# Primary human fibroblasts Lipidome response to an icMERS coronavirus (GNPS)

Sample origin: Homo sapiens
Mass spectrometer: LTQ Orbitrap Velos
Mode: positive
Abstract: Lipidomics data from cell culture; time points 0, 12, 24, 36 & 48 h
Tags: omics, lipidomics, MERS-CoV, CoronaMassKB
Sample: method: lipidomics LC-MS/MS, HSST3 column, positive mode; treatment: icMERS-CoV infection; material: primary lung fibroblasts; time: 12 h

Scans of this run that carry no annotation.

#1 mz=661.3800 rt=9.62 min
| M/Z | Relative |
| ----- | ----- |
| 652.922 | 100 |
| 643.572 | 36 |
| 644.458 | 34 |
| 601.367 | 27 |
| 602.467 | 20 |
| 629.326 | 11 |
| 603.302 | 10 |
| 199.198 | 7 |
| 642.526 | 6 |
| 632.706 | 6 |

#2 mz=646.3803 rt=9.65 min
| M/Z | Relative |
| ----- | ----- |
| 601.413 | 100 |
| 529.315 | 21 |
| 401.268 | 12 |
| 201.099 | 5 |
| 583.403 | 4 |
| 329.151 | 3 |
| 602.082 | 3 |
| 511.321 | 2 |

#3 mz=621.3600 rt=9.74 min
| M/Z | Relative |
| ----- | ----- |
| 201.112 | 100 |
| 202.115 | 84 |
| 129.054 | 70 |
| 111.044 | 60 |
| 203.117 | 50 |
| 183.101 | 43 |
| 184.104 | 35 |
| 130.058 | 31 |
| 112.047 | 26 |
| 204.119 | 19 |

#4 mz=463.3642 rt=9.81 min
| M/Z | Relative |
| ----- | ----- |
| 376.301 | 100 |
| 446.269 | 18 |
| 445.527 | 11 |
| 407.192 | 5 |
| 359.337 | 4 |
| 403.262 | 4 |
| 418.365 | 3 |
| 377.193 | 2 |
| 444.481 | 2 |
| 405.434 | 2 |

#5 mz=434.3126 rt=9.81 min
| M/Z | Relative |
| ----- | ----- |
| 376.259 | 100 |
| 416.290 | 58 |
| 350.243 | 48 |
| 434.310 | 45 |
| 115.075 | 28 |
| 129.091 | 19 |
| 319.300 | 15 |
| 334.728 | 14 |
| 98.984 | 11 |
| 249.160 | 9 |

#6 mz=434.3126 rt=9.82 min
| M/Z | Relative |
| ----- | ----- |
| 416.455 | 100 |
| 417.325 | 81 |
| 376.317 | 64 |
| 334.741 | 10 |
| 384.831 | 7 |
| 402.325 | 6 |
| 357.172 | 5 |
| 375.402 | 4 |
| 389.426 | 3 |
| 225.280 | 3 |

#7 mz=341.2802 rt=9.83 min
| M/Z | Relative |
| ----- | ----- |
| 309.328 | 100 |
| 269.291 | 26 |
| 291.310 | 21 |
| 132.126 | 18 |
| 210.232 | 13 |
| 283.322 | 13 |
| 323.273 | 5 |
| 292.226 | 1 |

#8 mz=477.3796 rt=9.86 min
| M/Z | Relative |
| ----- | ----- |
| 209.129 | 100 |
| 102.130 | 87 |
| 460.318 | 41 |
| 376.314 | 21 |
| 459.373 | 18 |
| 390.348 | 12 |
| 364.351 | 7 |
| 250.157 | 7 |
| 209.964 | 6 |
| 445.398 | 5 |

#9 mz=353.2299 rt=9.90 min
| M/Z | Relative |
| ----- | ----- |
| 321.205 | 100 |
| 335.214 | 81 |
| 269.103 | 45 |
| 271.202 | 27 |
| 277.278 | 22 |
| 239.142 | 17 |
| 307.243 | 17 |
| 317.281 | 14 |
| 293.273 | 12 |
| 251.142 | 10 |

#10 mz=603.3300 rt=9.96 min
| M/Z | Relative |
| ----- | ----- |
| 111.044 | 100 |
| 129.054 | 81 |
| 201.111 | 61 |
| 183.101 | 38 |
| 202.115 | 37 |
| 101.060 | 35 |
| 112.047 | 31 |
| 130.058 | 26 |
| 184.104 | 20 |
| 203.116 | 17 |

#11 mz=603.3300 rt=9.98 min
| M/Z | Relative |
| ----- | ----- |
| 531.295 | 100 |
| 585.378 | 36 |
| 403.241 | 35 |
| 530.368 | 27 |
| 402.248 | 24 |
| 401.221 | 16 |
| 201.048 | 12 |
| 513.293 | 10 |
| 202.042 | 8 |
| 529.379 | 7 |

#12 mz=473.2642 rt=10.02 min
| M/Z | Relative |
| ----- | ----- |
| 386.214 | 100 |
| 372.287 | 80 |
| 387.211 | 60 |
| 455.406 | 40 |
| 283.239 | 33 |
| 415.413 | 32 |
| 371.370 | 27 |
| 456.397 | 22 |
| 385.177 | 19 |
| 425.417 | 19 |

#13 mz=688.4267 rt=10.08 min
| M/Z | Relative |
| ----- | ----- |
| 601.476 | 100 |
| 670.499 | 56 |
| 431.180 | 39 |
| 433.184 | 36 |
| 671.482 | 28 |
| 432.215 | 23 |
| 625.408 | 14 |
| 357.111 | 13 |
| 653.418 | 11 |
| 626.347 | 9 |

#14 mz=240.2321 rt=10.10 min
| M/Z | Relative |
| ----- | ----- |
| 222.150 | 100 |
| 181.188 | 73 |
| 223.217 | 42 |
| 100.133 | 19 |
| 204.136 | 15 |
| 164.182 | 12 |
| 205.253 | 9 |
| 194.212 | 7 |
| 182.148 | 7 |
| 198.164 | 5 |

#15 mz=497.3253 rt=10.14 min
| M/Z | Relative |
| ----- | ----- |
| 410.220 | 100 |
| 229.055 | 10 |
| 195.099 | 6 |
| 267.243 | 6 |
| 363.127 | 5 |
| 123.080 | 4 |
| 225.102 | 3 |
| 123.041 | 3 |
| 489.678 | 3 |
| 476.947 | 3 |

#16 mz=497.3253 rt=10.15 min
| M/Z | Relative |
| ----- | ----- |
| 410.279 | 100 |
| 479.363 | 51 |
| 437.217 | 19 |
| 480.387 | 16 |
| 439.380 | 16 |
| 465.369 | 12 |
| 363.275 | 11 |
| 478.544 | 11 |
| 461.271 | 10 |
| 423.428 | 7 |

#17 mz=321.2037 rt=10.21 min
| M/Z | Relative |
| ----- | ----- |
| 245.130 | 100 |
| 291.185 | 11 |
| 303.206 | 6 |
| 289.153 | 3 |
| 285.145 | 1 |

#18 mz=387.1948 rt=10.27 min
| M/Z | Relative |
| ----- | ----- |
| 331.130 | 100 |
| 105.070 | 18 |
| 175.015 | 12 |
| 387.192 | 12 |
| 275.067 | 9 |
| 231.077 | 8 |
| 101.060 | 2 |
| 227.046 | 1 |

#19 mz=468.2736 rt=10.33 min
| M/Z | Relative |
| ----- | ----- |
| 123.116 | 100 |
| 410.220 | 72 |
| 123.080 | 69 |
| 140.142 | 68 |
| 109.101 | 53 |
| 176.106 | 41 |
| 140.108 | 40 |
| 412.125 | 38 |
| 281.765 | 33 |
| 193.071 | 33 |

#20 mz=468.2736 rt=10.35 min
| M/Z | Relative |
| ----- | ----- |
| 450.334 | 100 |
| 451.321 | 83 |
| 410.395 | 64 |
| 408.211 | 39 |
| 436.470 | 29 |
| 409.194 | 18 |
| 432.370 | 16 |
| 240.140 | 13 |
| 241.189 | 9 |
| 423.489 | 9 |

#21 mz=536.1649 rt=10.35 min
| M/Z | Relative |
| ----- | ----- |
| 299.061 | 100 |
| 281.050 | 57 |
| 149.044 | 49 |
| 415.035 | 46 |
| 344.975 | 21 |
| 359.028 | 16 |
| 167.055 | 15 |
| 221.083 | 11 |
| 223.063 | 10 |
| 341.017 | 8 |

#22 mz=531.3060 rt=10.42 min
| M/Z | Relative |
| ----- | ----- |
| 513.409 | 100 |
| 471.376 | 78 |
| 473.389 | 50 |
| 387.285 | 48 |
| 499.370 | 46 |
| 514.337 | 38 |
| 376.369 | 36 |
| 487.376 | 21 |
| 455.411 | 21 |
| 467.113 | 18 |

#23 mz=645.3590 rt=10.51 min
| M/Z | Relative |
| ----- | ----- |
| 627.536 | 100 |
| 613.411 | 76 |
| 533.521 | 66 |
| 532.567 | 42 |
| 628.396 | 40 |
| 505.560 | 40 |
| 587.509 | 35 |
| 609.495 | 34 |
| 555.255 | 30 |
| 626.883 | 28 |

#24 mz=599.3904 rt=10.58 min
| M/Z | Relative |
| ----- | ----- |
| 298.243 | 100 |
| 499.372 | 77 |
| 184.132 | 48 |
| 216.100 | 44 |
| 467.426 | 33 |
| 302.213 | 24 |
| 385.319 | 20 |
| 459.372 | 9 |
| 581.463 | 5 |
| 166.136 | 4 |

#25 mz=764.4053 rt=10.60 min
| M/Z | Relative |
| ----- | ----- |
| 687.425 | 100 |
| 487.300 | 73 |
| 501.310 | 71 |
| 301.139 | 52 |
| 747.450 | 32 |
| 315.174 | 15 |
| 629.358 | 12 |
| 287.137 | 10 |
| 615.311 | 7 |
| 746.557 | 4 |

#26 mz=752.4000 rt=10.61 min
| M/Z | Relative |
| ----- | ----- |
| 101.060 | 100 |
| 102.063 | 23 |
| 287.148 | 22 |
| 111.044 | 20 |
| 288.151 | 14 |
| 187.096 | 14 |
| 241.143 | 13 |
| 169.085 | 10 |
| 115.075 | 10 |
| 289.154 | 10 |

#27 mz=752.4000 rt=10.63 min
| M/Z | Relative |
| ----- | ----- |
| 675.474 | 100 |
| 489.338 | 95 |
| 488.334 | 53 |
| 487.330 | 33 |
| 735.493 | 24 |
| 617.410 | 21 |
| 301.169 | 19 |
| 302.179 | 18 |
| 288.187 | 17 |
| 287.213 | 16 |

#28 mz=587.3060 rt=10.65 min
| M/Z | Relative |
| ----- | ----- |
| 387.264 | 100 |
| 441.322 | 57 |
| 201.063 | 49 |
| 515.349 | 37 |
| 187.106 | 28 |
| 569.438 | 19 |
| 255.171 | 14 |
| 241.095 | 14 |
| 183.155 | 9 |
| 401.348 | 9 |

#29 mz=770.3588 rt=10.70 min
| M/Z | Relative |
| ----- | ----- |
| 487.326 | 100 |
| 693.387 | 64 |
| 507.285 | 41 |
| 301.155 | 30 |
| 287.148 | 24 |
| 473.295 | 20 |
| 753.501 | 17 |
| 493.352 | 14 |
| 635.391 | 12 |
| 321.133 | 12 |

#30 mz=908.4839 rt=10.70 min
| M/Z | Relative |
| ----- | ----- |
| 187.096 | 100 |
| 101.060 | 60 |
| 241.143 | 59 |
| 115.075 | 45 |
| 301.164 | 44 |
| 111.044 | 35 |
| 183.101 | 32 |
| 201.111 | 28 |
| 259.153 | 26 |
| 287.148 | 25 |

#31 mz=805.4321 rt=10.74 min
| M/Z | Relative |
| ----- | ----- |
| 787.400 | 100 |
| 788.508 | 83 |
| 773.452 | 65 |
| 745.649 | 41 |
| 620.672 | 35 |
| 741.499 | 34 |
| 772.014 | 25 |
| 781.176 | 23 |
| 747.703 | 20 |
| 679.487 | 19 |

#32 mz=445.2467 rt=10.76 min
| M/Z | Relative |
| ----- | ----- |
| 429.252 | 100 |
| 430.176 | 92 |
| 428.342 | 35 |
| 387.225 | 18 |
| 401.297 | 12 |
| 414.349 | 9 |
| 388.370 | 8 |
| 344.321 | 8 |
| 199.207 | 6 |
| 415.345 | 6 |

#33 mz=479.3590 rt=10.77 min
| M/Z | Relative |
| ----- | ----- |
| 392.253 | 100 |
| 423.132 | 86 |
| 308.196 | 64 |
| 193.062 | 49 |
| 374.243 | 39 |
| 163.051 | 28 |
| 102.128 | 25 |
| 179.046 | 24 |
| 103.131 | 12 |
| 161.036 | 8 |

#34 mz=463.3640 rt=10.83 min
| M/Z | Relative |
| ----- | ----- |
| 376.259 | 100 |
| 407.100 | 27 |
| 275.007 | 11 |
| 351.038 | 5 |
| 221.150 | 4 |
| 106.082 | 3 |
| 356.685 | 3 |
| 415.455 | 2 |
| 314.934 | 2 |
| 167.037 | 2 |

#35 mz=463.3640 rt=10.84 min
| M/Z | Relative |
| ----- | ----- |
| 376.299 | 100 |
| 407.153 | 44 |
| 446.216 | 37 |
| 445.362 | 26 |
| 431.324 | 11 |
| 403.237 | 9 |
| 405.391 | 7 |
| 454.906 | 6 |
| 419.419 | 4 |
| 375.363 | 3 |

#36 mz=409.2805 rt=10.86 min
| M/Z | Relative |
| ----- | ----- |
| 391.305 | 100 |
| 392.366 | 36 |
| 349.227 | 19 |
| 374.326 | 14 |
| 377.256 | 10 |
| 363.207 | 9 |
| 351.341 | 7 |
| 373.319 | 7 |
| 140.096 | 6 |
| 390.374 | 6 |

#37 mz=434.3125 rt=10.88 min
| M/Z | Relative |
| ----- | ----- |
| 376.258 | 100 |
| 98.984 | 26 |
| 434.314 | 25 |
| 165.101 | 14 |
| 350.242 | 11 |
| 319.299 | 11 |
| 308.195 | 10 |
| 416.283 | 8 |
| 221.151 | 7 |
| 333.134 | 7 |

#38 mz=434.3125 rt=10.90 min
| M/Z | Relative |
| ----- | ----- |
| 417.354 | 100 |
| 416.282 | 86 |
| 322.910 | 73 |
| 376.277 | 65 |
| 402.326 | 30 |
| 389.297 | 29 |
| 392.277 | 27 |
| 425.936 | 27 |
| 374.275 | 26 |
| 320.812 | 22 |

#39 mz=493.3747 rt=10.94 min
| M/Z | Relative |
| ----- | ----- |
| 392.312 | 100 |
| 102.127 | 68 |
| 475.389 | 15 |
| 493.378 | 14 |
| 476.359 | 11 |
| 380.308 | 9 |
| 435.367 | 8 |
| 381.398 | 8 |
| 461.363 | 6 |
| 393.323 | 5 |

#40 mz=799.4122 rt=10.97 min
| M/Z | Relative |
| ----- | ----- |
| 741.584 | 100 |
| 781.459 | 78 |
| 767.503 | 49 |
| 727.065 | 46 |
| 790.027 | 30 |
| 614.587 | 30 |
| 669.396 | 29 |
| 782.406 | 26 |
| 712.642 | 22 |
| 679.492 | 19 |

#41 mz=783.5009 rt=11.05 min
| M/Z | Relative |
| ----- | ----- |
| 392.381 | 100 |
| 765.597 | 24 |
| 766.534 | 24 |
| 764.823 | 9 |
| 747.648 | 8 |
| 723.522 | 7 |
| 357.210 | 5 |
| 374.264 | 5 |
| 725.562 | 5 |
| 653.589 | 5 |

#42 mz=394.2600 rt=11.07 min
| M/Z | Relative |
| ----- | ----- |
| 310.202 | 100 |
| 376.249 | 52 |
| 309.199 | 52 |
| 394.259 | 50 |
| 308.196 | 15 |
| 376.334 | 6 |
| 276.100 | 4 |
| 127.110 | 4 |
| 383.803 | 4 |
| 282.242 | 4 |

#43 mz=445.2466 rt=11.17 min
| M/Z | Relative |
| ----- | ----- |
| 428.157 | 100 |
| 429.139 | 47 |
| 427.422 | 15 |
| 426.456 | 3 |
| 413.231 | 2 |
| 387.314 | 2 |
| 341.097 | 1 |
| 385.165 | 1 |

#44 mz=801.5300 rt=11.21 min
| M/Z | Relative |
| ----- | ----- |
| 801.531 | 100 |
| 783.634 | 35 |
| 741.514 | 18 |
| 742.497 | 16 |
| 743.480 | 16 |
| 784.626 | 15 |
| 769.523 | 14 |
| 671.583 | 12 |
| 575.461 | 8 |
| 616.873 | 8 |

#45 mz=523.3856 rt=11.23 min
| M/Z | Relative |
| ----- | ----- |
| 132.088 | 100 |
| 505.302 | 73 |
| 465.356 | 26 |
| 491.300 | 17 |
| 506.264 | 15 |
| 463.442 | 13 |
| 449.392 | 10 |
| 436.380 | 10 |
| 477.426 | 9 |
| 514.602 | 9 |

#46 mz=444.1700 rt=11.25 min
| M/Z | Relative |
| ----- | ----- |
| 427.138 | 100 |
| 193.049 | 93 |
| 359.075 | 59 |
| 341.064 | 20 |
| 149.023 | 7 |
| 217.086 | 6 |
| 199.073 | 3 |
| 261.112 | 3 |
| 409.128 | 3 |
| 401.118 | 2 |

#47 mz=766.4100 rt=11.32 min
| M/Z | Relative |
| ----- | ----- |
| 101.060 | 100 |
| 115.075 | 63 |
| 301.164 | 45 |
| 302.167 | 39 |
| 102.063 | 22 |
| 303.169 | 21 |
| 183.101 | 21 |
| 187.096 | 18 |
| 241.143 | 18 |
| 116.078 | 17 |

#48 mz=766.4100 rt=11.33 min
| M/Z | Relative |
| ----- | ----- |
| 689.486 | 100 |
| 749.459 | 79 |
| 503.356 | 58 |
| 502.355 | 38 |
| 489.307 | 31 |
| 301.152 | 29 |
| 302.186 | 26 |
| 488.331 | 21 |
| 501.344 | 19 |
| 688.495 | 15 |

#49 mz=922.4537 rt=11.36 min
| M/Z | Relative |
| ----- | ----- |
| 101.060 | 100 |
| 287.148 | 61 |
| 111.044 | 53 |
| 187.096 | 35 |
| 169.085 | 34 |
| 227.127 | 20 |
| 129.054 | 18 |
| 183.101 | 18 |
| 115.075 | 16 |
| 241.143 | 14 |

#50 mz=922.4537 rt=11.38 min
| M/Z | Relative |
| ----- | ----- |
| 887.554 | 100 |
| 659.398 | 48 |
| 845.492 | 32 |
| 473.283 | 29 |
| 787.497 | 13 |
| 287.129 | 12 |
| 687.432 | 10 |
| 501.413 | 9 |
| 645.377 | 8 |
| 905.566 | 7 |

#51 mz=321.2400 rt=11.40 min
| M/Z | Relative |
| ----- | ----- |
| 251.207 | 100 |
| 303.250 | 32 |
| 221.193 | 19 |
| 291.278 | 5 |
| 263.244 | 5 |
| 245.263 | 4 |
| 285.324 | 4 |
| 252.073 | 4 |
| 279.197 | 3 |
| 209.171 | 3 |

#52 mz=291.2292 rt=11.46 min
| M/Z | Relative |
| ----- | ----- |
| 221.151 | 100 |
| 151.073 | 15 |
| 291.228 | 15 |
| 207.136 | 3 |
| 207.112 | 1 |

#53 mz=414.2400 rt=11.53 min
| M/Z | Relative |
| ----- | ----- |
| 405.805 | 100 |
| 396.291 | 46 |
| 397.307 | 43 |
| 369.193 | 14 |
| 395.349 | 11 |
| 379.311 | 8 |
| 357.202 | 8 |
| 356.301 | 7 |
| 326.846 | 5 |
| 355.269 | 4 |

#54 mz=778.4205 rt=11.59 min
| M/Z | Relative |
| ----- | ----- |
| 501.318 | 100 |
| 701.460 | 89 |
| 761.502 | 48 |
| 315.154 | 38 |
| 515.326 | 37 |
| 301.166 | 30 |
| 629.349 | 9 |
| 760.604 | 9 |
| 643.440 | 5 |
| 502.174 | 2 |

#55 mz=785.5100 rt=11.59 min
| M/Z | Relative |
| ----- | ----- |
| 101.060 | 100 |
| 115.075 | 56 |
| 301.164 | 27 |
| 302.167 | 16 |
| 102.063 | 15 |
| 183.101 | 15 |
| 207.997 | 13 |
| 227.200 | 12 |
| 241.142 | 12 |
| 116.079 | 11 |

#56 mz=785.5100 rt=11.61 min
| M/Z | Relative |
| ----- | ----- |
| 708.433 | 100 |
| 502.329 | 87 |
| 769.337 | 83 |
| 768.692 | 77 |
| 777.190 | 63 |
| 501.362 | 41 |
| 522.363 | 40 |
| 508.285 | 27 |
| 487.252 | 26 |
| 301.198 | 24 |

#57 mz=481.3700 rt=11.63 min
| M/Z | Relative |
| ----- | ----- |
| 393.306 | 100 |
| 394.312 | 84 |
| 392.340 | 23 |
| 463.407 | 9 |
| 423.415 | 4 |
| 421.400 | 4 |
| 472.533 | 4 |
| 449.244 | 3 |
| 395.173 | 2 |
| 464.396 | 2 |

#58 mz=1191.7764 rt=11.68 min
| M/Z | Relative |
| ----- | ----- |
| 1105.043 | 100 |
| 899.480 | 55 |
| 1130.405 | 46 |
| 425.284 | 43 |
| 1183.402 | 42 |
| 757.618 | 42 |
| 820.645 | 38 |
| 1076.399 | 27 |
| 1097.559 | 24 |
| 1077.658 | 21 |

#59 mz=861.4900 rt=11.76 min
| M/Z | Relative |
| ----- | ----- |
| 843.455 | 100 |
| 802.606 | 93 |
| 844.572 | 75 |
| 829.427 | 68 |
| 801.588 | 51 |
| 676.816 | 28 |
| 731.572 | 26 |
| 803.641 | 23 |
| 774.814 | 21 |
| 846.413 | 17 |

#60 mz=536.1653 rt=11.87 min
| M/Z | Relative |
| ----- | ----- |
| 299.061 | 100 |
| 281.051 | 60 |
| 149.044 | 56 |
| 415.036 | 39 |
| 344.975 | 25 |
| 359.028 | 17 |
| 167.055 | 15 |
| 223.063 | 12 |
| 221.084 | 12 |
| 341.017 | 8 |
